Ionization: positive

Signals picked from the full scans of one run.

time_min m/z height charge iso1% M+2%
17.45 503.372 6.0e1 1 49 -
17.45 543.404 5.7e1 1 45 -
17.45 772.608 5.0e1 - - -
17.45 461.325 4.5e1 - - -
17.45 749.509 4.0e1 1 67 -
17.45 307.228 7.2e1 - - -
17.45 234.966 3.2e1 - - -
17.46 728.579 5.9e1 - - -
17.47 337.269 8.0e1 1 24 -
17.48 684.554 3.6e1 - - -
17.49 336.263 1.1e2 - - -
17.49 859.611 7.0e1 - - -
17.49 673.432 5.3e1 - - -
17.49 731.456 5.1e1 - - -
17.49 806.580 3.8e1 - - -
17.49 838.586 3.6e1 - - -
17.49 684.567 3.3e1 - - -
17.50 757.522 7.1e1 1 55 -
17.50 775.540 6.1e1 1 59 -
17.50 713.458 5.3e1 - - -
17.50 651.411 4.5e1 - - -
17.50 860.601 4.0e1 - - -
17.50 813.493 1.2e2 - - -
17.50 633.402 6.0e1 1 37 -
17.50 748.446 5.2e1 - - -
17.51 489.357 1.1e2 1 32 -
17.51 691.428 4.4e1 - - -
17.51 828.515 3.9e1 - - -
17.52 686.445 8.2e1 1 39 -
17.52 642.531 3.9e1 - - -
17.53 726.477 9.7e1 1 57 -
17.53 102.075 4.6e1 - - -
17.53 188.959 4.6e1 - - -
17.53 640.531 3.6e1 - - -
17.54 190.957 4.6e1 - - -
17.55 929.565 4.1e1 - - -
17.55 609.306 3.5e1 - - -
17.55 960.577 3.3e1 - - -
17.56 482.829 6.3e1 - - -
17.56 848.496 5.7e1 - - -
17.56 190.961 4.8e1 - - -
17.56 633.393 3.3e1 - - -
17.57 182.191 1.0e2 1 15 -
17.57 391.282 4.6e1 - - -
17.59 342.262 8.7e1 - - -
17.59 105.956 7.8e1 - - -
17.59 103.133 5.1e1 - - -
17.60 102.092 8.2e1 - - -
17.62 764.527 3.9e1 - - -
17.62 621.264 3.3e1 - - -
17.65 102.090 8.9e1 - - -
17.65 888.533 5.3e1 - - -
17.65 569.422 4.7e1 - - -
17.67 928.564 6.9e1 - - -
17.67 529.385 4.1e1 - - -
17.67 642.528 4.1e1 - - -
17.70 929.574 3.7e1 - - -
17.71 391.283 3.3e1 - - -
17.72 982.655 3.3e1 - - -
17.81 956.619 1.4e2 - - -
17.81 304.892 1.3e2 - - -
17.81 482.823 1.3e2 - - -
17.81 986.495 1.2e2 - - -
17.81 968.048 1.1e2 - - -
17.81 756.555 9.9e1 - - -
17.81 595.474 7.2e1 - - -
17.81 261.876 5.2e1 - - -
17.82 484.232 1.3e2 2 73 -
17.82 100.964 1.3e2 - - -
17.82 485.238 1.2e2 - - -
17.82 185.990 1.1e2 - - -
17.82 276.899 8.0e1 - - -
17.82 591.679 7.8e1 - - -
17.82 156.995 7.3e1 - - -
17.82 395.237 7.3e1 - - -
17.82 599.672 6.6e1 - - -
17.82 102.965 6.4e1 - - -
17.82 726.595 6.0e1 - - -
17.82 268.893 5.8e1 - - -
17.82 567.715 5.2e1 - - -
17.82 744.574 4.6e1 - - -
17.82 714.583 4.1e1 - - -
17.83 248.866 1.0e2 - - -
17.83 493.743 1.0e2 2 64 -
17.83 102.510 7.6e1 - - -
17.83 522.711 7.2e1 - - -
17.83 108.517 5.2e1 - - -
17.83 488.257 4.3e1 - - -
17.83 313.904 1.3e2 1 29 -
17.83 195.996 1.0e2 - - -
17.83 285.910 4.5e1 - - -
17.84 110.977 9.5e1 - - -
17.84 124.961 8.8e1 - - -
17.84 112.970 6.6e1 - - -
17.84 244.890 5.0e1 - - -
17.85 109.969 6.8e1 - - -
17.85 179.994 3.8e1 - - -
17.86 149.990 9.1e1 - - -
17.86 153.961 7.9e1 - - -
17.87 126.970 1.1e2 - - -
17.87 110.953 5.1e1 - - -
17.87 328.890 3.5e1 - - -
17.88 176.956 1.2e2 - - -
17.89 177.055 5.5e1 - - -
17.89 281.856 4.1e1 - - -
17.89 201.978 5.3e1 - - -
17.90 241.885 7.1e1 - - -
17.90 158.004 5.8e1 - - -
17.91 261.872 6.4e1 - - -
17.91 245.865 3.5e1 - - -
17.93 289.884 6.0e1 - - -
17.94 149.936 7.9e1 - - -
17.94 294.872 4.6e1 - - -
17.94 272.896 4.0e1 - - -
17.94 119.960 3.7e1 - - -
17.94 149.026 3.4e1 - - -
17.95 158.003 5.6e1 - - -
17.95 225.892 3.6e1 - - -
17.96 330.794 3.7e1 - - -
17.97 110.018 1.2e2 - - -
17.97 276.892 3.9e1 - - -
17.97 112.524 3.5e1 - - -
17.98 300.877 7.7e1 - - -
17.98 404.791 3.8e1 - - -
17.99 363.789 8.2e1 - - -
17.99 250.861 3.6e1 - - -
18.00 277.864 6.6e1 - - -
18.00 149.991 5.5e1 - - -
18.00 265.872 3.5e1 - - -
18.01 159.969 1.0e2 - - -
18.01 244.869 7.1e1 - - -
18.01 408.786 7.1e1 - - -
18.01 289.890 5.7e1 - - -
18.01 264.873 3.3e1 - - -
18.02 156.977 7.5e1 - - -
18.02 288.891 4.3e1 - - -
18.03 263.869 8.6e1 - - -
18.04 131.975 5.7e1 - - -
18.04 277.861 5.4e1 - - -
18.04 378.834 3.7e1 - - -
18.05 259.895 5.4e1 - - -
18.06 112.960 9.6e1 - - -
18.06 297.878 4.5e1 - - -
18.06 444.765 3.2e1 - - -
18.07 139.964 1.3e2 - - -
18.07 298.870 7.8e1 - - -
18.07 403.760 5.6e1 - - -
18.07 155.001 5.2e1 - - -
18.07 487.738 4.1e1 - - -
18.08 300.876 1.1e2 - - -
18.08 256.857 1.1e2 - - -
18.08 253.856 9.7e1 - - -
18.08 255.856 7.5e1 - - -
18.08 480.690 4.9e1 - - -
18.08 486.710 3.7e1 - - -
18.09 257.856 1.2e2 - - -
18.09 303.873 7.5e1 - - -
18.10 133.930 3.4e1 - - -
18.11 145.930 4.1e1 - - -
18.11 304.889 7.2e1 - - -
18.11 248.863 5.3e1 - - -
18.11 265.865 3.3e1 - - -
18.12 255.854 7.5e1 - - -
18.12 147.935 6.3e1 - - -
18.12 381.834 5.2e1 - - -
18.13 263.864 7.0e1 - - -
18.13 404.758 5.7e1 - - -
18.13 288.890 3.6e1 - - -
18.14 257.853 1.1e2 - - -
18.14 402.749 5.4e1 - - -
18.14 489.743 4.2e1 - - -
18.14 342.813 3.5e1 - - -
18.15 294.873 5.1e1 - - -
18.15 156.967 4.5e1 - - -
18.15 117.937 4.4e1 - - -
18.16 439.757 3.6e1 - - -
18.18 304.875 9.8e1 - - -
18.18 491.741 4.1e1 - - -
18.19 382.838 8.9e1 - - -
18.19 408.780 6.3e1 - - -
18.19 399.746 5.0e1 - - -
18.19 289.892 3.9e1 - - -
18.20 380.839 9.1e1 - - -
18.20 276.893 4.4e1 - - -
18.20 339.819 4.2e1 - - -
18.21 405.754 5.2e1 - - -
18.21 301.857 4.3e1 - - -
18.22 140.955 9.1e1 - - -
18.22 404.760 4.2e1 - - -
18.22 177.055 3.6e1 - - -
18.22 377.840 4.3e1 - - -
18.22 117.935 3.4e1 - - -
18.24 401.751 6.2e1 - - -
18.25 156.973 4.7e1 - - -
18.25 407.756 4.1e1 - - -
18.25 342.817 3.6e1 - - -
18.27 385.840 6.2e1 - - -
18.27 378.838 5.1e1 - - -
18.27 488.747 3.9e1 - - -
18.27 386.840 7.8e1 - - -
18.27 261.861 6.2e1 - - -
18.28 145.930 5.5e1 - - -
18.28 255.859 5.2e1 - - -
18.29 138.978 5.7e1 - - -
18.29 339.816 4.8e1 - - -
18.29 377.843 4.4e1 - - -
18.30 139.990 9.3e1 - - -
18.31 487.739 5.5e1 - - -
18.31 388.839 4.9e1 - - -
18.31 482.723 4.3e1 - - -
18.31 493.746 3.9e1 - - -
18.32 302.863 5.5e1 - - -
18.32 147.934 5.4e1 - - -
18.32 297.084 3.8e1 - - -
18.32 263.866 6.7e1 - - -
18.34 379.842 5.2e1 - - -
18.34 343.816 3.8e1 - - -
18.35 383.839 8.5e1 - - -
18.35 340.819 3.7e1 - - -
18.36 255.854 5.3e1 - - -
18.36 488.739 3.9e1 - - -
18.36 126.967 3.9e1 - - -
18.37 378.838 5.2e1 - - -
18.38 253.857 5.6e1 - - -
18.38 156.972 4.9e1 - - -
18.38 382.840 9.7e1 - - -
18.38 300.871 6.7e1 - - -
18.39 294.869 3.4e1 - - -
18.40 380.839 9.4e1 - - -
18.42 381.840 6.1e1 - - -
18.42 489.756 5.1e1 - - -
18.42 138.974 4.4e1 - - -
18.42 403.747 3.9e1 - - -
18.42 343.896 3.8e1 - - -
18.42 185.985 3.6e1 - - -
18.43 341.812 5.2e1 - - -
18.43 387.839 3.3e1 - - -
18.43 140.955 6.5e1 - - -
18.43 297.085 4.5e1 - - -
18.44 388.846 4.4e1 - - -
18.45 149.936 5.3e1 - - -
18.45 485.747 4.6e1 - - -
18.45 486.742 3.7e1 - - -
18.45 112.958 3.4e1 - - -
18.45 248.862 3.4e1 - - -
18.46 379.844 4.5e1 - - -
18.46 156.975 4.1e1 - - -
18.46 345.812 3.4e1 - - -
18.47 384.840 8.2e1 - - -
18.47 487.745 4.4e1 - - -
18.48 259.854 7.9e1 - - -
18.48 489.737 5.6e1 - - -
18.48 255.858 3.4e1 - - -
18.49 380.843 8.5e1 - - -
18.49 140.953 6.8e1 - - -
18.49 147.937 5.7e1 - - -
18.50 343.808 4.2e1 - - -
18.50 408.784 3.5e1 - - -
18.52 118.944 5.2e1 - - -
18.52 142.992 5.2e1 - - -
18.54 384.844 8.5e1 - - -
18.54 261.865 4.3e1 - - -
18.54 377.845 4.1e1 - - -
18.54 488.744 4.1e1 - - -
18.55 343.814 3.5e1 - - -
18.55 381.838 5.3e1 - - -
18.55 339.813 4.7e1 - - -
18.56 378.843 4.4e1 - - -
18.56 491.745 4.1e1 - - -
18.57 408.770 3.3e1 - - -
18.60 142.996 3.9e1 - - -
18.60 263.864 3.6e1 - - -
18.60 386.845 6.5e1 - - -
18.60 377.843 3.8e1 - - -
18.60 138.973 3.4e1 - - -
18.61 117.935 3.7e1 - - -
18.62 144.964 3.3e1 - - -
18.63 186.981 1.1e2 - - -
18.63 257.851 4.6e1 - - -
18.64 117.964 3.9e1 - - -
18.65 298.864 4.0e1 - - -
18.65 146.954 3.4e1 - - -
18.65 339.818 4.6e1 - - -
18.65 145.928 4.3e1 - - -
18.65 403.751 3.5e1 - - -
18.65 117.938 3.3e1 - - -
18.66 388.834 3.7e1 - - -
18.67 137.964 4.7e1 - - -
18.67 149.933 3.9e1 - - -
18.68 281.052 3.9e1 - - -
18.68 302.864 3.9e1 - - -
18.68 340.812 3.5e1 - - -
18.69 297.080 6.1e1 - - -
18.69 485.739 4.6e1 - - -
18.69 126.968 3.4e1 - - -
18.70 259.853 5.1e1 - - -
18.70 487.742 4.9e1 - - -
18.70 343.815 4.7e1 - - -
18.71 385.844 5.1e1 - - -
18.71 342.814 3.8e1 - - -
18.71 131.931 3.7e1 - - -
18.71 139.989 8.5e1 - - -
18.71 388.845 3.9e1 - - -
18.73 485.749 3.3e1 - - -
18.74 149.938 5.6e1 - - -
18.76 381.842 4.6e1 - - -
18.76 338.809 3.5e1 - - -
18.76 378.846 3.4e1 - - -
18.78 379.833 3.3e1 - - -
18.79 386.834 4.8e1 - - -
18.79 491.749 3.7e1 - - -
18.79 263.869 3.7e1 - - -
18.82 258.875 5.4e1 - - -
18.82 343.813 3.5e1 - - -
18.82 144.970 3.3e1 - - -
18.83 137.967 3.9e1 - - -
18.83 378.836 3.5e1 - - -
18.84 147.943 7.1e1 - - -
18.84 149.937 4.9e1 - - -
18.84 177.055 3.6e1 - - -
18.85 385.837 5.1e1 - - -
18.86 386.838 5.7e1 - - -
18.87 382.840 7.0e1 - - -
18.87 117.936 4.4e1 - - -
18.87 118.944 4.2e1 - - -
18.87 343.810 4.1e1 - - -
18.87 381.841 3.8e1 - - -
18.90 116.954 4.9e1 - - -
18.90 300.865 3.5e1 - - -
18.90 491.737 3.4e1 - - -
18.91 384.843 5.4e1 - - -
18.91 117.959 3.4e1 - - -
18.92 297.083 6.7e1 - - -
18.92 385.842 4.5e1 - - -
18.93 182.965 1.3e2 - - -
18.93 382.840 6.0e1 - - -
18.93 149.933 4.4e1 - - -
18.95 342.811 4.4e1 - - -
18.96 177.053 3.5e1 - - -
18.96 379.847 3.3e1 - - -
18.98 380.842 5.7e1 - - -
18.98 297.080 5.7e1 - - -
18.98 125.966 5.1e1 - - -
18.98 344.812 3.5e1 - - -
18.99 185.986 3.7e1 - - -
19.01 281.052 4.8e1 - - -
19.02 281.049 5.4e1 - - -
19.02 339.816 4.2e1 - - -
19.03 386.840 4.7e1 - - -
19.03 341.810 3.9e1 - - -
19.04 383.838 4.7e1 - - -
19.04 341.815 4.6e1 - - -
19.05 342.817 4.4e1 - - -
19.07 182.968 1.3e2 - - -
19.07 177.056 4.5e1 - - -
19.07 246.864 3.9e1 - - -
19.09 381.844 3.7e1 - - -
19.09 342.811 3.2e1 - - -
19.09 383.839 4.7e1 - - -
19.09 384.839 4.4e1 - - -
19.12 161.971 4.5e1 - - -
19.12 139.961 4.4e1 - - -
19.12 339.814 4.3e1 - - -
19.13 117.936 5.2e1 - - -
19.14 149.937 5.0e1 - - -
19.15 182.964 1.1e2 - - -
19.15 144.965 3.4e1 - - -
19.15 135.945 4.1e1 - - -
19.17 118.946 4.3e1 - - -
19.18 384.840 3.8e1 - - -
19.19 297.080 6.8e1 1 30 -
19.20 182.967 1.3e2 - - -
19.20 139.964 5.0e1 - - -
19.21 103.963 3.3e1 - - -
19.24 297.086 8.1e1 - - -
19.24 147.943 7.6e1 - - -
19.24 185.990 3.8e1 - - -
19.25 281.054 4.8e1 - - -
19.26 142.993 7.3e1 - - -
19.26 117.959 3.8e1 - - -
19.26 340.818 3.5e1 - - -
19.26 161.971 4.1e1 - - -
19.27 140.956 5.1e1 - - -
19.29 384.836 5.2e1 - - -
19.29 258.882 3.6e1 - - -
19.30 341.816 4.2e1 - - -
19.31 161.968 4.3e1 - - -
19.32 339.814 4.2e1 - - -
19.33 139.987 1.1e2 - - -
19.33 142.991 6.5e1 - - -
19.34 384.844 4.0e1 - - -
19.35 380.839 4.8e1 - - -
19.35 117.939 4.0e1 - - -
19.35 344.812 3.4e1 - - -
19.37 297.081 6.7e1 - - -
19.38 140.952 3.9e1 - - -
19.41 383.835 4.8e1 - - -
19.44 116.954 5.8e1 - - -
